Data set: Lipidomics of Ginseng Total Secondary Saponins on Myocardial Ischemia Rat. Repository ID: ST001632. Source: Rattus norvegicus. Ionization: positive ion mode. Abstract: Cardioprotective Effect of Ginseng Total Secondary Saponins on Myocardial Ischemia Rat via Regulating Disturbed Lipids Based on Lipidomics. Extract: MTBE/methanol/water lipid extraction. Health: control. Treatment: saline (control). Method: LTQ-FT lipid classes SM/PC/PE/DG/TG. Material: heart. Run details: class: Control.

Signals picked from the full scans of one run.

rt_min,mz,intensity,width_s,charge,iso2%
12.94,788.586,1.2e5,6,1,-
12.94,788.658,2.3e4,4,-,-
12.95,796.584,7.6e4,6,1,-
12.98,788.615,3.4e6,7,1,11
12.98,760.617,1.3e4,9,-,-
13.00,759.637,8.1e5,5,1,12
13.00,814.631,2.9e5,7,1,17
13.01,811.668,2.4e5,7,1,-
13.01,610.540,4.9e4,5,-,-
13.04,785.652,4.3e5,7,1,12
13.04,636.556,2.9e5,5,1,-
13.06,566.551,7.5e4,5,-,-
13.07,746.569,2.4e5,5,1,-
13.07,592.566,7.6e4,4,-,-
13.07,634.540,2.0e4,5,-,-
13.09,686.571,1.3e5,5,1,-
13.09,782.568,7.8e4,9,1,-
13.09,776.615,4.5e4,4,-,-
13.09,758.569,4.2e4,8,1,-
13.09,840.647,3.3e4,5,-,-
13.09,761.587,2.5e4,7,-,-
13.10,802.631,2.0e5,5,1,-
13.10,812.604,3.7e4,11,-,-
13.12,748.620,5.2e4,5,-,-
13.13,773.652,3.6e5,5,1,14
13.15,680.479,6.2e5,7,1,10
13.15,663.453,3.0e5,8,1,-
13.21,799.668,2.9e5,6,1,-
13.21,731.490,7.3e4,5,-,-
13.21,688.586,4.9e4,4,-,-
13.21,758.568,4.1e4,11,-,-
13.22,662.571,1.7e6,5,1,9
13.22,667.526,1.5e5,5,-,-
13.22,683.500,1.2e5,5,1,-
13.22,679.511,7.6e4,7,-,-
13.22,645.545,6.7e4,5,1,-
13.24,790.631,6.3e4,5,-,-
13.24,792.595,5.1e4,10,-,-
13.25,816.647,1.2e5,5,1,-
13.25,946.719,1.2e5,5,1,-
13.25,972.734,2.9e4,5,-,-
13.27,612.556,7.8e5,5,1,6
13.27,617.511,1.1e5,4,-,-
13.27,633.484,7.2e4,5,-,-
13.27,577.519,5.7e4,7,-,-
13.27,787.743,1.7e4,5,-,-
13.30,638.571,2.4e5,6,1,-
13.31,787.668,1.4e6,6,1,13
13.31,809.650,3.2e4,5,1,-
13.31,643.527,1.3e4,5,-,-
13.33,813.683,5.9e5,8,1,12
13.34,633.485,1.7e4,6,-,-
13.36,594.582,1.1e5,5,-,-
13.36,576.571,2.6e4,5,-,-
13.36,835.666,1.3e4,5,-,-
13.37,665.590,1.2e4,4,-,-
13.39,620.597,1.1e5,5,1,-
13.39,646.613,5.7e4,5,-,-
13.39,602.587,3.3e4,4,-,-
13.39,792.552,1.3e4,21,-,-
13.40,960.734,4.2e4,5,1,-
13.47,654.566,4.7e4,4,-,-
13.47,685.537,1.7e4,5,-,-
13.47,761.589,1.3e4,8,-,-
13.48,801.683,7.4e5,6,1,12
13.48,680.582,1.9e5,6,1,-
13.48,823.666,4.9e4,6,1,-
13.48,827.699,4.1e4,6,1,-
13.48,701.511,3.2e4,5,-,-
13.48,400.842,2.3e4,4,-,-
13.51,706.598,8.2e4,5,1,-
13.51,608.597,2.4e4,6,-,-
13.53,620.560,2.3e4,6,-,-
13.56,744.591,2.8e5,5,1,14
13.56,634.613,5.0e4,6,1,-
13.56,727.565,4.5e4,5,1,-
13.56,765.522,2.8e4,6,1,-
13.56,749.547,2.3e4,6,-,-
13.57,974.750,5.4e4,7,1,-
13.64,870.694,1.9e4,5,1,-
13.67,815.699,1.0e6,6,1,12
13.67,837.681,7.2e4,6,1,-
13.67,407.850,2.7e4,6,2,-
13.67,841.715,2.3e4,6,1,-
13.67,853.656,2.1e4,7,-,-
13.68,604.602,2.0e4,6,-,-
13.70,622.613,8.0e4,6,1,-
13.70,815.574,8.0e3,13,-,-
13.70,815.756,5.7e3,6,-,-
13.73,630.618,2.2e4,6,-,-
13.73,644.595,2.0e4,6,-,-
13.73,670.610,1.4e4,9,-,-
13.74,648.628,1.1e5,6,1,-
13.74,844.680,6.4e4,5,1,-
13.74,656.582,3.0e4,4,-,-
13.78,687.553,1.2e4,6,-,-
13.79,682.597,1.1e5,6,1,11
13.79,708.613,6.3e4,7,1,-
13.79,703.527,2.2e4,6,-,-
13.79,729.542,1.4e4,6,-,-
13.82,829.715,5.7e4,8,1,-
13.82,622.576,5.3e4,6,1,-
13.82,643.505,2.7e4,6,-,-
13.82,809.621,1.4e4,24,-,-
13.82,812.697,7.2e3,6,-,-
13.87,636.628,9.8e4,7,1,-
13.87,848.630,2.1e4,5,1,-
13.87,618.618,2.1e4,8,-,-
13.87,658.610,1.7e4,6,-,-
13.87,701.492,1.7e4,13,-,-
13.92,793.556,6.8e3,13,-,-
13.93,718.537,1.9e4,19,-,-
13.98,696.537,1.5e4,12,-,-
13.98,768.553,1.0e4,11,-,-
13.98,758.568,7.1e3,8,-,-
14.06,793.598,1.8e4,11,-,-
14.07,812.653,6.0e6,5,1,15
14.07,406.327,1.8e5,5,2,-
14.07,650.644,1.3e5,5,1,-
14.07,863.666,1.1e5,5,1,-
14.07,701.493,9.2e4,7,1,-
14.07,813.607,3.4e4,5,-,-
14.07,927.662,1.8e4,4,-,-
14.09,795.628,4.7e5,5,1,17
14.09,817.610,1.7e5,5,1,22
14.09,833.584,1.5e5,8,1,17
14.09,814.577,8.4e4,7,1,-
14.16,837.710,3.4e4,5,1,-
14.18,810.626,1.1e4,6,-,-
14.23,905.679,6.2e3,7,-,-
14.24,809.621,1.9e4,11,-,-
14.24,888.765,1.2e4,9,-,-
14.24,786.600,1.0e4,15,1,-
14.24,697.541,7.7e3,8,-,-
14.26,664.659,1.4e4,6,1,-
14.26,782.569,1.2e4,21,-,-
14.26,811.603,1.0e4,17,-,-
14.26,927.662,9.5e3,16,-,-
14.27,758.569,7.7e3,11,-,-
14.31,768.554,1.1e4,8,-,-
14.32,718.537,1.4e4,32,-,-
14.32,964.900,9.6e3,12,1,-
14.32,403.233,6.4e3,11,-,-
14.32,909.694,5.7e3,7,-,-
14.35,968.771,8.0e3,5,-,-
14.40,919.757,1.1e4,7,-,-
14.40,717.467,8.1e3,33,-,-
14.42,764.675,1.6e4,8,-,-
14.42,738.660,1.3e4,6,1,-
14.47,816.707,1.8e4,11,1,-
14.47,790.691,1.8e4,8,1,-
14.47,918.754,1.5e4,10,-,-
14.47,765.679,9.1e3,7,-,-
14.50,842.722,2.7e4,8,1,-
14.51,868.739,4.0e4,9,1,18
14.51,899.709,1.6e4,6,1,-
14.51,889.667,9.7e3,5,1,-
14.51,590.237,6.8e3,7,-,-
14.53,894.754,1.0e5,6,1,21
14.53,915.684,2.0e4,9,1,-
14.55,944.769,1.6e4,10,1,-
14.55,905.679,1.0e4,12,-,-
14.59,833.585,5.8e3,11,-,-
14.63,701.493,3.5e4,16,-,-
14.63,768.553,8.2e3,16,-,-
14.64,890.780,6.4e3,12,-,-
14.69,885.673,3.5e4,9,1,-
14.71,880.717,4.4e5,8,1,21
14.71,901.646,4.2e4,9,1,15
14.71,863.691,3.3e4,7,1,-
14.72,440.860,6.3e3,6,-,-
14.82,941.699,1.0e4,7,-,-
14.85,920.770,5.8e4,12,1,16
14.85,766.691,1.7e4,7,-,-
14.85,815.580,1.6e4,11,-,-
14.86,818.723,8.7e4,8,1,15
14.86,792.707,3.8e4,7,1,-
14.86,865.667,2.1e4,7,1,-
14.86,696.537,1.6e4,9,-,-
14.88,844.738,1.7e5,9,1,21
14.88,793.599,4.0e4,9,-,-
14.88,875.709,2.6e4,9,-,-
14.88,946.785,2.1e4,7,1,-
14.88,849.694,1.4e4,6,-,-
14.88,810.625,1.2e4,17,-,-
14.88,905.679,1.2e4,11,-,-
14.92,870.754,3.3e5,11,1,18
14.94,896.769,6.2e5,9,1,19
14.94,679.511,1.1e5,10,1,-
14.94,792.595,9.5e4,9,-,-
14.94,917.699,5.9e4,8,1,-
14.94,891.683,3.9e4,11,1,29
14.94,809.622,3.5e4,4,-,-
14.96,901.724,3.5e4,10,1,-
14.96,876.713,1.2e4,12,-,-
15.00,893.772,4.3e4,8,1,28
15.06,810.600,5.8e4,15,1,13
15.06,948.801,3.7e4,7,1,15
15.06,786.600,3.3e4,15,1,-
15.06,782.569,3.1e4,16,-,-
15.11,832.738,1.8e4,8,1,-
15.13,858.754,4.6e4,9,1,17
15.14,884.770,3.1e4,8,1,-
15.16,918.702,1.2e4,6,-,-
15.17,922.785,1.4e5,12,1,19
15.17,758.569,1.3e4,14,-,-
15.17,718.538,9.5e3,9,-,-
15.21,943.714,1.0e4,13,1,-
15.22,783.572,1.4e4,13,-,-
15.22,760.585,1.3e4,15,-,-
15.33,794.721,4.6e4,6,1,-
15.34,872.769,1.1e6,7,1,18
15.34,846.754,4.6e5,7,1,17
15.34,820.738,2.0e5,7,1,18
15.34,893.698,6.0e4,12,1,-
15.34,436.385,3.5e4,10,-,-
15.34,898.746,3.0e4,12,1,-
15.34,901.795,2.5e4,11,-,-
15.37,877.724,3.9e4,8,-,-
15.39,898.785,7.8e5,10,1,19
15.39,872.703,1.6e4,7,-,-
15.47,919.715,3.3e4,14,1,-
15.47,903.740,2.6e4,11,-,-
15.48,867.684,1.4e4,4,-,-
15.48,878.728,1.1e4,8,-,-
15.57,950.816,2.0e4,9,1,-
15.59,834.754,3.1e4,10,1,-
15.59,701.493,1.4e4,20,-,-
15.59,786.600,7.9e3,13,-,-
15.61,860.770,6.3e4,10,1,17
15.61,881.700,1.0e4,9,-,-
15.61,811.603,8.8e3,8,-,-
15.62,886.785,5.6e4,10,1,17
15.62,882.702,9.9e3,6,-,-
15.62,782.569,8.5e3,12,-,-
15.62,865.724,7.3e3,6,-,-
15.65,813.658,8.5e3,13,-,-
15.65,808.738,7.5e3,10,1,-
15.65,907.713,7.2e3,6,-,-
15.65,929.756,6.6e3,12,-,-
15.67,924.801,7.7e4,16,1,-
15.67,935.819,3.6e4,8,1,32
15.67,810.600,1.5e4,15,-,-
15.67,945.730,1.4e4,9,1,-
15.67,956.749,1.1e4,8,1,-
15.67,718.537,8.2e3,17,1,-
15.67,912.801,7.8e3,8,-,-
15.67,792.552,5.8e3,12,-,-
15.69,940.775,8.1e3,5,-,-
15.77,812.654,1.1e4,20,-,-
15.80,905.758,8.3e3,4,-,-
15.81,853.725,2.5e4,11,-,-
15.86,854.728,1.6e4,7,-,-
15.87,874.785,1.6e6,10,1,21
15.87,848.769,1.2e6,8,1,14
15.87,822.754,2.1e5,9,1,-
15.87,437.392,4.4e4,11,-,-
15.87,814.576,4.3e4,5,-,-
15.87,900.762,3.9e4,12,-,-
15.87,797.742,1.8e4,5,-,-
15.89,896.718,4.7e4,6,-,-
15.89,869.699,3.8e4,15,-,-
15.89,880.744,2.8e4,9,-,-
15.90,874.722,2.2e4,11,-,-
15.92,877.795,4.7e4,11,-,-
15.93,900.800,8.3e5,10,1,20
15.93,879.740,5.5e4,12,-,-
15.95,895.714,5.4e4,17,-,-
15.98,679.511,1.3e5,14,1,-
15.98,792.595,1.0e5,8,1,-
15.98,921.730,4.0e4,8,1,-
15.98,809.622,4.0e4,4,-,-
15.98,701.493,2.4e4,13,-,-
15.98,906.758,2.2e4,7,-,-
16.04,853.724,1.0e4,7,-,-
16.12,810.754,8.3e3,11,-,-
16.15,888.801,4.7e4,12,-,-
16.15,862.785,4.3e4,11,1,16
16.15,914.817,1.4e4,10,1,-
16.15,928.822,6.3e3,10,-,-
16.17,836.769,1.8e4,11,-,-
16.18,883.714,9.4e3,11,-,-
16.18,909.730,8.1e3,9,-,-
16.22,837.773,9.7e3,8,-,-
16.23,926.817,3.2e4,9,-,-
16.23,889.804,2.8e4,12,1,-
16.23,947.746,7.3e3,13,-,-
16.23,873.773,6.1e3,11,-,-
16.38,590.237,6.5e3,11,-,-
16.39,680.515,4.0e4,13,-,-
16.39,812.654,1.1e4,24,-,-
16.39,702.497,9.1e3,9,-,-
16.39,856.744,8.9e3,8,-,-
16.43,905.678,1.2e4,9,-,-
16.44,792.595,8.6e4,11,1,-
16.44,871.714,3.1e4,17,1,-
16.44,809.621,2.4e4,11,-,-
16.44,882.759,2.3e4,6,-,-
16.44,924.748,1.2e4,7,-,-
16.50,876.801,9.4e5,11,1,20
16.50,850.785,6.6e5,9,1,16
16.50,824.770,2.2e5,9,1,20
16.50,679.511,1.1e5,4,-,-
16.50,928.832,5.2e4,8,1,-
16.50,897.730,4.4e4,19,1,-
16.50,881.756,4.4e4,18,-,-
16.50,855.741,2.6e4,16,-,-
16.50,438.400,2.2e4,10,-,-
16.52,902.816,4.9e5,12,1,18
16.53,815.580,2.5e4,11,-,-
16.59,809.622,2.8e4,8,-,-
16.59,923.746,2.8e4,17,-,-
16.59,907.772,1.4e4,8,-,-
16.61,679.511,9.1e4,9,-,-
16.69,901.804,8.0e3,6,-,-
16.80,838.785,1.4e4,11,-,-
16.82,813.658,7.0e3,32,-,-
16.82,718.537,6.2e3,18,-,-
16.83,890.816,3.0e4,12,1,22
16.83,864.801,2.2e4,11,1,-
16.83,900.801,1.1e4,25,-,-
16.83,848.770,9.7e3,22,1,-
16.85,916.833,1.3e4,12,1,-
16.85,839.787,6.1e3,11,-,-
16.87,812.654,1.2e4,26,-,-
16.87,872.770,9.2e3,19,-,-
16.87,898.786,8.4e3,17,-,-
16.87,403.233,8.1e3,8,-,-
16.87,810.600,6.5e3,26,-,-
17.06,701.493,3.6e4,7,-,-
17.08,901.804,7.3e3,18,-,-
17.08,906.681,6.1e3,8,-,-
17.14,883.772,2.0e4,13,1,-
17.14,858.836,1.8e4,9,-,-
17.14,810.625,1.1e4,13,-,-
17.14,830.550,1.1e4,4,-,-
17.14,858.759,1.0e4,8,-,-
17.14,590.237,1.0e4,34,-,-
17.14,905.678,8.6e3,14,-,-
17.14,874.734,8.6e3,12,-,-
17.14,905.796,8.0e3,8,-,-
17.14,878.780,7.4e3,10,-,-
17.17,927.661,9.0e3,15,-,-
17.17,879.783,7.1e3,7,-,-
17.17,873.772,5.8e3,10,-,-
17.19,878.816,3.1e5,9,1,20
17.19,904.832,2.1e5,9,1,22
17.19,852.801,1.6e5,8,1,17
17.19,679.511,1.1e5,20,1,8
17.19,792.595,6.9e4,15,-,-
17.19,814.577,4.5e4,20,1,-
17.19,899.746,3.4e4,12,1,-
17.19,930.847,3.1e4,12,1,-
17.19,857.832,3.1e4,9,-,-
17.19,809.622,2.5e4,8,-,-
17.19,925.762,2.4e4,13,1,-
17.19,696.537,1.7e4,9,-,-
17.19,873.730,1.3e4,13,-,-
17.19,857.756,1.3e4,11,-,-
17.20,909.788,1.2e4,13,1,-
17.22,590.237,6.2e3,18,-,-
17.22,898.785,6.2e3,17,-,-
17.32,902.818,6.5e3,31,-,-
17.52,892.832,1.1e4,10,1,-
17.52,866.816,6.4e3,11,-,-
17.53,875.789,8.6e3,19,-,-
17.53,918.848,7.5e3,12,1,-
17.60,901.804,5.9e3,25,-,-
17.70,441.189,5.9e3,20,-,-
17.77,403.233,7.0e3,18,-,-
17.84,906.848,4.2e4,12,1,22
17.84,881.836,2.0e4,12,-,-
17.84,932.863,1.9e4,6,1,-
17.84,958.880,1.1e4,4,1,-
17.84,901.761,6.3e3,12,-,-
17.85,927.777,8.0e3,12,-,-
17.94,880.832,3.7e4,11,-,-
17.94,882.839,6.8e3,6,-,-
17.95,701.493,4.2e4,20,1,-
17.95,680.514,2.4e4,11,-,-
17.95,717.467,8.6e3,18,-,-
17.95,403.233,7.5e3,6,-,-
17.95,877.805,6.0e3,21,-,-
17.95,849.774,5.7e3,4,-,-
18.60,1061.961,8.3e3,11,1,-
18.64,934.879,1.3e4,12,1,-
18.65,908.864,8.6e3,11,1,-
18.65,960.896,6.9e3,12,1,-
18.95,590.237,8.1e3,63,-,-
20.58,425.215,5.9e3,27,-,-
20.82,441.188,7.4e3,110,-,-
